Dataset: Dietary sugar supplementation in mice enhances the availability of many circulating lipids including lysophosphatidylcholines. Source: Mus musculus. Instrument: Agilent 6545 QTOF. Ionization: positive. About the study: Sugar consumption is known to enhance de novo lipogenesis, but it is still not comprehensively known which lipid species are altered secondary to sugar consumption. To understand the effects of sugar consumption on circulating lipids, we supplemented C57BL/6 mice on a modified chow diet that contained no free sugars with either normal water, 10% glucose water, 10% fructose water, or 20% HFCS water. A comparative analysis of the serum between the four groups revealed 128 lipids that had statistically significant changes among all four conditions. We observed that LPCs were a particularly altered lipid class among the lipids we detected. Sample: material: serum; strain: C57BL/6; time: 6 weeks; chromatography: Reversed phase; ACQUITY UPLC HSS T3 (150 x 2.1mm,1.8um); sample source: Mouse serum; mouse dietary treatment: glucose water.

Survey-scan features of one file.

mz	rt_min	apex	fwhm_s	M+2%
284.3	4.37	7.7e2	9	-
661.4	4.37	5.5e2	11	-
283.3	4.37	4.4e2	11	-
617.9	4.38	5.1e2	14	-
639.9	4.38	4.2e2	11	-
810.6	4.39	1.0e3	12	-
639.4	4.39	5.7e2	15	-
302.3	4.39	5.0e2	7	-
456.2	4.39	3.7e2	8	-
508.3	4.40	8.7e2	10	-
390.9	4.40	3.4e2	4	-
369.1	4.41	2.0e3	9	-
431.2	4.42	5.9e2	7	-
327.1	4.42	4.5e2	6	-
326.4	4.44	1.3e3	10	-
529.4	4.44	1.4e3	12	-
766.5	4.44	1.3e3	12	-
543.4	4.44	6.2e2	8	-
416.4	4.45	4.0e2	7	-
394.3	4.46	8.8e2	8	-
516.4	4.46	4.6e2	12	-
327.4	4.46	3.3e2	3	-
354.3	4.47	9.0e2	9	-
473.5	4.47	4.0e2	8	-
688.5	4.48	7.4e2	14	-
617.4	4.48	6.3e2	14	-
372.3	4.49	2.0e3	9	-
330.3	4.49	1.7e3	11	-
459.5	4.49	9.1e2	7	-
515.4	4.49	1.1e3	15	-
337.3	4.49	4.9e2	6	-
518.3	4.50	4.6e2	6	-
543.4	4.50	4.3e2	5	-
1078.8	4.51	4.0e2	42	-
265.3	4.52	4.5e2	7	-
723.5	4.53	8.8e2	10	-
595.4	4.54	7.8e2	12	-
760.5	4.54	3.6e2	13	-
595.9	4.54	6.3e2	15	-
722.5	4.56	1.9e3	10	-
645.5	4.56	5.4e2	13	-
214.9	4.57	4.2e2	15	-
1496.6	4.57	3.1e2	5	-
287.2	4.58	6.2e2	6	-
573.9	4.58	5.9e2	14	-
370.2	4.58	5.2e2	4	-
548.4	4.59	1.4e3	7	-
644.5	4.60	1.2e3	16	-
293.1	4.62	5.6e2	8	-
568.3	4.62	4.4e2	19	-
370.2	4.63	1.1e3	6	-
250.1	4.63	6.0e2	10	-
573.4	4.63	7.4e2	14	-
412.9	4.63	3.1e2	7	-
383.1	4.64	7.0e2	10	-
456.2	4.64	3.7e2	7	-
562.3	4.65	1.7e3	9	-
533.3	4.65	1.7e3	8	-
655.3	4.65	1.5e3	9	-
551.3	4.65	8.6e2	11	-
716.4	4.65	3.0e2	9	-
990.7	4.66	3.7e2	3	-
1496.6	4.66	3.2e2	3	-
600.5	4.67	1.6e3	16	-
1084.7	4.67	4.8e2	13	-
551.8	4.68	7.7e2	9	-
570.4	4.69	1.6e3	7	-
848.5	4.69	4.1e2	16	-
936.6	4.69	3.3e2	3	-
672.4	4.70	5.1e2	9	-
1474.7	4.70	3.5e2	3	-
279.3	4.71	5.9e2	3	-
529.4	4.71	5.0e2	8	-
400.3	4.72	7.4e2	10	-
1040.6	4.73	7.1e2	13	-
1166.7	4.73	3.2e2	7	-
892.5	4.75	3.3e2	3	-
283.3	4.77	7.5e2	19	-
313.3	4.77	6.2e2	7	-
529.8	4.77	4.8e2	13	-
1496.6	4.77	3.3e2	7	-
616.5	4.77	3.2e2	2	-
454.3	4.78	1.2e3	7	-
279.3	4.78	9.6e2	6	-
507.3	4.78	4.1e2	18	-
501.4	4.78	3.9e2	3	-
513.4	4.81	6.5e2	16	-
596.4	4.81	3.2e2	6	-
283.3	4.83	9.8e2	16	-
996.6	4.83	9.3e2	11	27
425.2	4.83	4.1e2	9	-
499.3	4.84	5.0e2	2	-
499.3	4.88	1.2e3	2	-
952.6	4.89	1.3e3	13	-
716.3	4.90	3.8e2	14	-
892.2	4.90	3.6e2	7	-
499.3	4.91	1.8e3	2	-
547.4	4.92	8.7e2	10	-
1068.2	4.92	3.5e2	4	-
425.4	4.94	5.5e2	13	-
499.3	4.96	1.7e3	3	-
694.3	4.96	1.4e3	9	-
468.4	4.97	2.1e3	15	-
478.3	4.97	7.0e2	9	-
502.4	4.98	1.9e3	8	-
908.6	4.98	1.4e3	11	-
902.8	4.98	4.0e2	10	-
390.9	5.00	3.6e2	3	-
284.3	5.02	4.5e2	11	-
748.8	5.04	9.6e2	11	-
424.4	5.05	1.7e3	15	-
195.1	5.05	4.5e2	15	-
990.7	5.05	3.5e2	2	-
864.5	5.07	1.5e3	10	-
321.2	5.07	4.5e2	8	-
1166.7	5.07	3.5e2	5	-
458.3	5.07	1.2e3	9	-
283.3	5.08	1.1e3	3	-
580.4	5.08	8.7e2	13	-
286.3	5.08	5.1e2	12	-
239.1	5.08	4.7e2	13	-
588.8	5.09	3.5e2	12	-
1078.8	5.09	3.0e2	5	-
546.4	5.13	1.5e3	9	-
456.3	5.15	3.0e2	8	-
380.3	5.16	7.6e2	17	-
820.5	5.17	1.5e3	11	-
313.3	5.17	7.7e2	7	-
476.3	5.17	7.2e2	8	-
652.2	5.17	4.6e2	7	-
414.3	5.17	4.0e2	7	-
312.3	5.17	8.0e2	8	-
902.8	5.17	3.1e2	3	-
746.6	5.19	3.0e2	16	-
417.3	5.20	4.6e2	5	-
702.5	5.21	6.9e2	19	-
363.3	5.21	4.3e2	15	-
482.3	5.23	5.5e2	7	-
484.4	5.23	3.4e2	12	-
321.2	5.26	2.1e3	10	-
892.5	5.26	4.4e2	88	-
672.4	5.26	3.2e2	8	-
748.8	5.26	1.1e3	16	-
595.4	5.26	4.1e2	9	-
990.7	5.26	3.3e2	12	-
480.3	5.26	3.2e2	7	-
776.5	5.28	1.2e3	10	-
322.2	5.28	6.5e2	5	-
594.4	5.28	4.9e2	13	-
253.3	5.28	4.2e2	4	-
299.3	5.29	5.0e2	12	-
644.5	5.30	5.5e2	12	-
572.4	5.30	5.1e2	24	-
659.5	5.31	6.1e2	24	-
703.5	5.31	3.5e2	15	-
528.4	5.32	3.6e2	25	-
390.9	5.33	3.0e2	6	-
545.3	5.34	4.7e2	8	-
184.1	5.36	8.1e2	11	-
658.5	5.36	1.3e3	24	-
600.5	5.36	7.9e2	11	-
732.4	5.36	7.7e2	12	-
720.3	5.37	7.1e2	8	-
614.5	5.38	2.0e3	20	14
294.3	5.38	3.1e2	4	-
544.3	5.39	1.6e3	8	-
412.4	5.40	3.3e2	4	-
293.3	5.41	1.3e3	8	-
556.4	5.46	7.6e2	12	-
748.8	5.47	8.9e2	7	-
484.4	5.48	3.4e2	7	-
688.4	5.49	6.0e2	11	-
570.5	5.51	1.8e3	26	-
1320.7	5.51	3.9e2	18	-
540.4	5.51	3.8e2	6	-
279.3	5.52	4.2e2	5	-
501.4	5.52	3.8e2	4	-
1166.7	5.52	3.2e2	11	-
283.3	5.54	1.2e3	19	-
497.3	5.55	3.6e2	4	-
513.4	5.56	3.8e2	5	-
672.4	5.56	3.0e2	3	-
328.4	5.57	8.5e2	11	-
760.5	5.57	5.0e2	148	-
572.4	5.57	3.4e2	7	-
512.4	5.58	9.1e2	10	-
528.4	5.58	3.9e2	16	-
644.4	5.59	4.5e2	8	-
263.2	5.59	4.1e2	3	-
936.6	5.59	3.0e2	9	-
481.3	5.60	5.0e2	7	-
321.2	5.61	1.9e3	9	-
480.3	5.62	1.8e3	8	-
462.8	5.62	3.4e2	5	-
299.3	5.64	4.9e2	10	-
588.8	5.65	3.7e2	8	-
770.8	5.67	1.0e3	315	-
468.4	5.67	8.7e2	12	-
283.3	5.68	1.1e3	8	-
483.4	5.68	5.5e2	16	-
480.3	5.68	3.2e2	4	-
501.4	5.68	3.1e2	5	-
716.4	5.70	4.2e2	105	-
257.3	5.70	3.2e2	5	-
748.8	5.73	8.3e2	2	-
672.4	5.74	3.2e2	8	-
526.4	5.75	1.9e3	27	-
1320.7	5.75	3.7e2	20	-
482.4	5.76	1.9e3	13	-
510.4	5.76	6.3e2	18	-
336.3	5.76	4.3e2	7	-
465.4	5.76	3.4e2	9	-
864.5	5.76	3.2e2	3	-
556.4	5.77	4.5e2	8	-
283.3	5.80	1.2e3	3	-
314.2	5.80	8.1e2	7	-
286.3	5.80	6.2e2	8	-
521.3	5.80	3.2e2	3	-
321.2	5.80	2.0e3	8	-
482.4	5.82	1.8e3	12	-
412.9	5.82	4.5e2	145	-
283.3	5.83	1.4e3	3	-
281.2	5.83	1.3e3	5	-
293.3	5.83	1.1e3	8	-
424.4	5.83	7.0e2	9	-
610.8	5.83	3.1e2	6	-
438.4	5.84	1.7e3	16	-
299.3	5.84	4.9e2	6	-
548.4	5.85	8.1e2	9	-
512.4	5.85	5.7e2	10	-
421.4	5.85	4.8e2	24	-
616.5	5.85	3.5e2	11	-
1342.7	5.85	3.0e2	3	-
314.3	5.85	3.5e2	5	-
484.4	5.85	3.5e2	5	-
390.9	5.89	3.5e2	4	-
336.3	5.90	4.0e2	5	-
443.3	5.90	3.3e2	8	-
283.3	5.90	1.1e3	2	-
434.8	5.90	3.2e2	9	-
572.4	5.91	4.4e2	6	-
528.4	5.94	3.3e2	10	-
748.8	5.95	9.4e2	13	-
468.4	5.95	7.5e2	9	-
439.4	5.96	4.9e2	23	-
1166.7	5.96	3.6e2	21	-
464.4	5.98	3.2e2	13	-
283.3	5.99	1.1e3	6	-
672.5	5.99	6.0e2	6	-
510.4	6.01	1.9e3	8	-
394.4	6.01	8.4e2	24	-
438.4	6.02	1.2e3	9	-
484.4	6.02	4.1e2	5	-
338.4	6.02	4.0e2	13	-
660.6	6.02	3.1e2	11	-
1166.7	6.04	3.5e2	3	-
748.8	6.04	9.9e2	5	-
672.5	6.04	8.8e2	5	-
328.4	6.05	1.1e3	13	-
424.4	6.05	8.9e2	7	-
936.6	6.05	3.1e2	5	-
1320.7	6.06	4.1e2	55	-
281.3	6.07	5.7e2	6	-
350.3	6.08	3.6e2	11	-
588.8	6.09	3.2e2	11	-
310.3	6.09	1.2e3	14	-
377.3	6.09	5.8e2	29	-
321.2	6.10	5.5e2	8	-
501.4	6.11	3.0e2	4	-
333.3	6.12	4.9e2	23	-
610.8	6.12	3.3e2	10	-
434.8	6.12	3.0e2	6	-
515.4	6.13	3.5e2	13	-
528.4	6.14	4.2e2	11	-
380.3	6.16	5.4e2	6	-
484.4	6.16	3.5e2	3	-
1166.7	6.16	3.1e2	10	-
438.4	6.17	6.4e2	9	-
363.3	6.19	3.8e2	5	-
702.5	6.21	4.9e2	13	-
404.4	6.21	3.7e2	9	-
336.3	6.22	2.0e3	8	-
572.4	6.22	3.5e2	18	-
441.4	6.23	7.7e2	10	-
376.3	6.24	7.5e2	9	-
1342.7	6.26	3.3e2	7	-
298.3	6.27	5.3e2	5	-
508.4	6.28	6.6e2	6	-
319.3	6.30	5.9e2	6	-
214.9	6.30	4.5e2	14	-
658.5	6.33	6.4e2	15	-
848.5	6.34	4.8e2	210	-
358.4	6.35	4.0e2	7	-
490.2	6.35	3.9e2	2	-
748.8	6.37	9.3e2	4	-
489.2	6.38	1.1e3	6	-
506.2	6.38	6.8e2	8	-
321.2	6.38	6.2e2	8	-
864.5	6.38	4.2e2	19	-
433.2	6.38	1.7e3	7	-
501.4	6.38	4.1e2	4	-
281.3	6.38	3.7e2	10	-
430.4	6.39	8.1e2	6	-
511.2	6.39	4.8e2	7	-
610.8	6.39	3.8e2	7	-
528.4	6.39	3.2e2	6	-
672.4	6.39	3.1e2	13	-
614.5	6.40	9.1e2	15	-
214.9	6.40	3.9e2	3	-
1100.8	6.41	3.8e2	13	-
1166.7	6.42	3.9e2	23	-
908.6	6.42	3.3e2	4	-
484.4	6.44	3.4e2	10	-
820.5	6.44	3.0e2	9	-
748.8	6.45	9.8e2	10	-
892.5	6.45	3.3e2	12	-
1342.7	6.46	3.6e2	16	-
264.9	6.47	4.1e2	6	-
572.4	6.47	3.5e2	17	-
936.6	6.47	3.0e2	7	-
374.3	6.48	5.6e2	9	-
571.5	6.48	4.0e2	14	-
615.5	6.48	3.7e2	13	-
1144.7	6.48	5.5e2	104	-
352.3	6.49	1.9e3	10	-
439.4	6.49	1.3e3	9	-
453.4	6.50	7.6e2	9	-
440.4	6.53	4.2e2	3	-
672.4	6.54	3.2e2	8	-
335.3	6.55	5.3e2	7	-
908.6	6.55	3.2e2	9	-
283.3	6.57	1.4e3	38	-
570.5	6.58	1.1e3	15	-
382.4	6.58	5.1e2	5	-
515.4	6.60	3.6e2	4	-
748.8	6.61	9.2e2	8	-
526.4	6.62	1.2e3	7	-
425.2	6.62	3.2e2	4	-
820.5	6.68	3.2e2	10	-
184.1	6.72	7.6e2	7	-
293.3	6.72	7.1e2	8	-
527.4	6.72	4.2e2	14	-
528.9	6.72	3.8e2	10	-
748.8	6.72	8.3e2	3	-
214.9	6.72	3.9e2	14	-
484.4	6.72	3.8e2	2	-
952.6	6.73	3.0e2	3	-
283.3	6.75	1.5e3	9	-
499.3	6.76	3.4e2	8	-
730.6	6.77	1.5e3	12	-
482.4	6.77	1.4e3	14	-
716.4	6.77	4.1e2	18	-
1100.8	6.77	3.9e2	28	-
1166.7	6.77	3.4e2	11	-
908.6	6.78	3.1e2	7	-
483.4	6.81	4.8e2	12	-
321.2	6.82	7.1e2	7	-
412.2	6.82	4.1e2	7	-
411.2	6.85	1.3e3	9	-
498.3	6.86	8.8e2	9	-
512.3	6.86	5.0e2	9	-
528.4	6.86	3.2e2	20	-
283.3	6.87	1.5e3	11	-
610.8	6.91	3.6e2	10	-
390.9	6.91	3.5e2	4	-
1298.7	6.91	3.0e2	8	-
528.9	6.92	3.9e2	31	-
908.6	6.92	3.5e2	17	-
239.1	6.92	3.3e2	4	-
616.4	6.92	3.1e2	3	-
264.9	6.92	4.8e2	13	-
214.9	6.92	4.7e2	6	-
776.5	6.92	3.5e2	6	-
864.5	6.93	3.8e2	53	-
195.1	6.94	3.2e2	3	-
438.4	6.95	1.0e3	14	-
307.3	6.96	4.6e2	7	-
748.8	6.98	9.5e2	4	-
484.4	6.98	3.6e2	16	-
820.5	6.99	3.1e2	14	-
892.5	7.01	4.2e2	31	-
952.6	7.01	3.0e2	12	-
650.4	7.02	1.0e3	12	-
257.3	7.02	4.4e2	9	-
1320.7	7.03	3.4e2	25	-
498.3	7.05	3.7e2	8	-
434.8	7.05	3.1e2	4	-
482.3	7.06	7.7e2	9	-
572.4	7.06	3.6e2	15	-
411.2	7.07	6.8e2	5	-
195.1	7.07	3.6e2	3	-
394.4	7.08	4.8e2	14	-
1166.7	7.12	3.4e2	12	-
543.3	7.13	3.7e2	3	-
527.4	7.19	4.8e2	7	-
547.4	7.19	3.9e2	5	-
372.4	7.21	9.2e2	13	-
546.4	7.22	1.1e3	8	-
722.3	7.22	5.7e2	8	-
184.1	7.24	4.8e2	7	-
